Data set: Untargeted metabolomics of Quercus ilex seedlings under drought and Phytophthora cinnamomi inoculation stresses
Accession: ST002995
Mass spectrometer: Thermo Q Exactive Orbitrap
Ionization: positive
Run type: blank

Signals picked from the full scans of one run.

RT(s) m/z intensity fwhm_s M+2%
689 200.9734 2.4e5 3 -
689 193.0703 2.5e5 2 -
690 262.9156 2.8e5 10 -
690 425.3594 3.1e5 2 -
690 104.0097 3.0e5 5 -
690 116.9900 1.1e6 8 -
690 381.3333 3.8e5 1 -
690 241.1042 3.3e5 53 -
690 243.1199 2.5e5 3 -
691 133.0392 5.1e5 29 -
691 218.9939 4.2e5 27 -
691 566.8370 3.0e5 4 -
691 314.8852 2.6e5 6 -
691 139.9876 2.6e5 5 -
691 171.0260 2.5e5 4 -
691 180.9998 2.1e5 2 -
691 201.0367 3.9e5 49 -
691 129.0030 2.6e5 5 -
691 165.0883 2.5e5 2 -
691 770.8497 3.2e5 5 -
691 138.0665 2.8e5 11 -
691 272.1852 2.7e5 6 -
691 247.1024 2.6e5 2 -
691 224.9271 2.5e5 3 -
691 357.9124 2.3e5 3 -
692 479.2609 4.0e5 9 -
692 470.8891 2.9e5 3 -
692 71.9880 2.7e5 40 -
692 328.1587 3.6e5 5 -
692 220.9667 2.8e5 5 -
692 133.0387 4.6e5 14 -
692 447.2164 3.1e5 3 -
692 186.9117 2.9e5 9 -
692 136.9693 2.6e5 9 -
692 405.2590 2.6e5 2 -
693 449.3596 1.1e6 3 -
693 267.1927 3.8e5 74 -
693 374.3386 6.5e5 2 -
693 421.3281 2.5e5 3 -
693 352.3568 6.1e5 2 -
693 116.9717 3.1e5 5 -
693 160.0452 2.6e5 3 -
694 536.1646 1.8e6 2 29
694 149.0058 1.4e6 6 -
694 133.0290 5.7e5 34 -
694 89.9608 3.0e5 10 -
694 101.0595 2.8e5 9 -
694 207.0989 2.6e5 4 -
694 116.9815 1.3e6 15 -
694 541.1199 1.0e6 2 -
694 489.2636 3.8e5 25 -
694 383.2034 3.8e5 11 -
694 124.9373 3.4e5 4 -
694 167.0645 3.1e5 7 -
694 128.1431 3.1e5 39 -
694 298.9531 2.8e5 15 -
694 171.0261 2.5e5 2 -
694 281.0540 2.6e5 4 -
695 153.0789 2.7e5 2 -
695 150.0081 2.7e5 5 -
695 124.0755 2.3e5 6 -
695 485.3021 1.0e6 2 -
695 506.4198 3.7e5 2 -
695 120.0195 3.3e5 9 -
695 87.0289 2.9e5 3 -
696 447.3450 1.6e6 3 -
696 306.8710 2.8e5 3 -
696 405.2589 2.6e5 3 -
696 104.0097 2.8e5 3 -
696 572.8537 2.6e5 3 -
696 202.9457 2.4e5 3 -
696 164.0011 2.7e5 12 -
696 214.2526 2.5e5 3 -
697 130.9649 4.7e5 7 -
697 483.3439 3.8e5 7 -
697 130.0554 3.5e5 14 -
697 262.9155 3.1e5 2 -
697 165.0883 3.0e5 3 -
697 320.8967 2.8e5 4 -
697 285.1305 2.6e5 5 -
697 96.0418 2.5e5 3 -
697 122.0809 4.3e5 17 -
697 402.9017 3.3e5 37 -
697 156.0264 3.1e5 4 -
697 139.9876 3.0e5 3 -
697 531.3862 3.0e5 4 -
697 479.2606 3.0e5 3 -
697 172.0940 2.7e5 6 -
697 394.3458 6.4e5 1 -
697 603.4586 2.5e5 2 -
697 362.3386 1.5e6 2 -
697 429.3179 3.3e5 18 -
697 101.0993 2.8e5 7 -
697 177.9573 2.4e5 3 -
698 149.0182 1.6e6 71 -
698 116.9900 1.3e6 8 -
698 340.3568 4.2e5 2 -
698 106.9993 2.5e5 7 -
698 205.0680 2.4e5 5 -
698 136.0041 2.2e5 3 -
698 521.3806 8.4e5 2 -
698 498.8497 4.2e5 18 -
698 120.1016 3.8e5 52 -
698 145.0494 3.3e5 3 -
698 301.1590 3.6e5 36 -
698 160.0452 2.8e5 3 -
698 140.9615 2.7e5 3 -
698 306.8710 2.7e5 2 -
699 207.0989 2.6e5 6 -
699 457.3069 6.6e5 2 -
699 104.1068 3.4e5 9 -
699 228.9555 2.8e5 2 -
699 131.1064 2.8e5 9 -
699 150.1275 2.8e5 8 -
699 531.3858 3.1e5 2 -
699 246.9886 2.8e5 4 -
699 470.8890 2.6e5 3 -
699 167.0676 2.5e5 4 -
699 412.8623 2.4e5 2 -
700 116.9820 1.6e6 11 -
700 189.0432 3.7e5 23 -
700 247.1022 3.1e5 4 -
700 233.1467 2.9e5 3 -
700 167.9878 2.7e5 3 -
700 316.8694 3.2e5 5 -
700 214.9987 2.7e5 4 -
700 150.0178 2.7e5 2 -
700 346.8590 2.4e5 3 -
701 116.9816 1.7e6 12 -
701 149.0057 1.6e6 14 -
701 331.2085 4.2e5 13 -
701 301.1229 3.0e5 9 -
701 760.8623 3.7e5 2 -
701 295.1512 3.3e5 12 -
701 520.8313 3.2e5 7 -
701 104.0097 2.6e5 6 -
701 272.1853 2.5e5 2 -
701 202.9457 2.5e5 2 -
701 149.0069 1.4e6 9 -
701 130.9649 4.5e5 9 -
701 548.8370 3.2e5 5 -
701 330.9408 3.0e5 3 -
701 102.0115 2.5e5 5 -
702 397.2920 3.4e5 14 -
702 306.8711 2.9e5 6 -
702 314.8850 2.6e5 6 -
702 129.0030 3.2e5 8 -
702 385.2918 3.1e5 2 -
702 130.0554 3.1e5 3 -
703 267.0324 4.2e5 56 -
703 551.6315 3.2e5 4 -
703 770.8499 3.0e5 4 -
703 281.2084 2.7e5 3 -
703 243.1200 2.5e5 3 -
703 210.0065 2.4e5 3 -
703 223.1300 3.6e5 80 -
703 402.9016 3.5e5 7 -
703 172.0940 2.7e5 3 -
703 826.8026 3.3e5 3 -
703 320.8967 3.1e5 5 -
703 160.0452 2.5e5 2 -
703 84.0806 4.8e5 70 -
703 367.2813 2.7e5 3 -
703 191.0312 2.5e5 4 -
704 116.9717 4.2e5 10 -
704 447.2169 2.9e5 3 -
704 89.9608 2.9e5 5 -
704 165.0883 2.8e5 5 -
704 101.0989 5.1e5 6 -
704 140.9615 2.8e5 4 -
705 241.0677 3.3e5 4 -
705 295.1876 2.9e5 4 -
705 133.0291 5.7e5 6 -
705 236.9067 3.8e5 63 -
705 237.0738 3.5e5 79 -
705 198.9849 2.9e5 3 -
705 385.2920 2.9e5 3 -
705 383.2036 2.9e5 3 -
705 272.1852 2.9e5 6 -
705 228.9555 2.8e5 3 -
705 72.0806 2.3e5 3 -
705 228.9781 4.2e5 12 -
705 412.8623 3.4e5 2 -
705 120.0195 3.1e5 9 -
705 346.8590 2.5e5 2 -
706 305.3028 3.6e5 7 -
706 531.3858 2.9e5 5 -
706 409.3282 9.4e5 2 -
706 212.1002 2.9e5 6 -
706 832.8201 2.8e5 7 -
707 167.0676 2.9e5 3 -
707 376.3544 1.4e6 2 -
707 156.0264 3.4e5 20 -
707 354.3725 3.7e5 2 -
707 520.8312 3.5e5 2 -
707 172.0940 3.0e5 4 -
707 298.9532 2.8e5 7 -
708 615.1389 5.2e5 1 -
708 572.8540 3.3e5 6 -
708 610.1835 1.5e6 2 48
